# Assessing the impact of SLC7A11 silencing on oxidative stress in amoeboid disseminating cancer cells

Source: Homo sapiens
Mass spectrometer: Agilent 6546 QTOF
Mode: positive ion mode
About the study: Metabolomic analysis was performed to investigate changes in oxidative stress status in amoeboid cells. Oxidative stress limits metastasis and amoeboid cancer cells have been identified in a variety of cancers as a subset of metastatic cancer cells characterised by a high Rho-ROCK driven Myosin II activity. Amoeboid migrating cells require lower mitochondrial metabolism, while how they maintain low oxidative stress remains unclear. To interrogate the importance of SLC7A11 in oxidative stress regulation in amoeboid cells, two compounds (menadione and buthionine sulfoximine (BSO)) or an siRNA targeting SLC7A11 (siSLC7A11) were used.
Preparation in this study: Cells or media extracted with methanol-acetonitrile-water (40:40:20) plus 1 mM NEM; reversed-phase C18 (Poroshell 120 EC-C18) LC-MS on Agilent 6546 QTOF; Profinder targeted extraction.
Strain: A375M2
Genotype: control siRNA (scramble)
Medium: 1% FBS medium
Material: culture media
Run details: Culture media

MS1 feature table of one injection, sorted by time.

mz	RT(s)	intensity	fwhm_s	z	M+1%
318.875	174	1.2e4	4	-	-
170.944	174	9.3e3	9	-	-
594.766	174	6.8e3	4	-	-
448.831	174	5.3e3	4	-	-
578.794	174	5.2e3	4	-	-
204.895	175	3.0e4	4	1	19
136.921	175	1.6e4	4	-	-
288.860	175	8.5e3	4	-	-
272.883	175	8.0e3	3	-	-
340.869	175	6.9e3	5	-	-
147.112	176	8.1e3	4	-	-
430.790	176	8.0e3	4	-	-
356.846	176	6.8e3	6	-	-
300.833	177	3.1e4	4	-	-
306.850	177	2.9e4	4	-	-
368.820	177	1.8e4	4	-	-
352.842	177	1.1e4	4	-	-
226.889	177	1.1e4	6	-	-
436.806	177	6.1e3	4	-	-
221.123	179	3.0e4	4	-	-
246.118	179	2.5e4	4	-	-
362.863	179	1.1e4	4	-	-
294.876	179	1.0e4	6	-	-
586.264	179	6.4e3	4	-	-
232.906	179	5.7e3	5	-	-
430.849	179	5.6e3	5	-	-
288.920	180	3.2e4	4	-	-
220.933	180	1.6e4	4	-	-
158.963	180	8.5e3	4	-	-
300.892	180	5.8e3	5	-	-
427.149	181	3.2e4	4	-	-
186.911	181	1.4e4	4	-	-
248.881	181	7.3e3	4	-	-
316.867	181	6.9e3	4	-	-
207.049	181	5.3e3	6	-	-
164.929	182	1.9e4	5	-	-
216.921	182	1.0e4	4	-	-
582.270	188	2.8e4	7	-	-
600.279	188	1.2e4	5	1	36
216.921	189	7.3e3	4	-	-
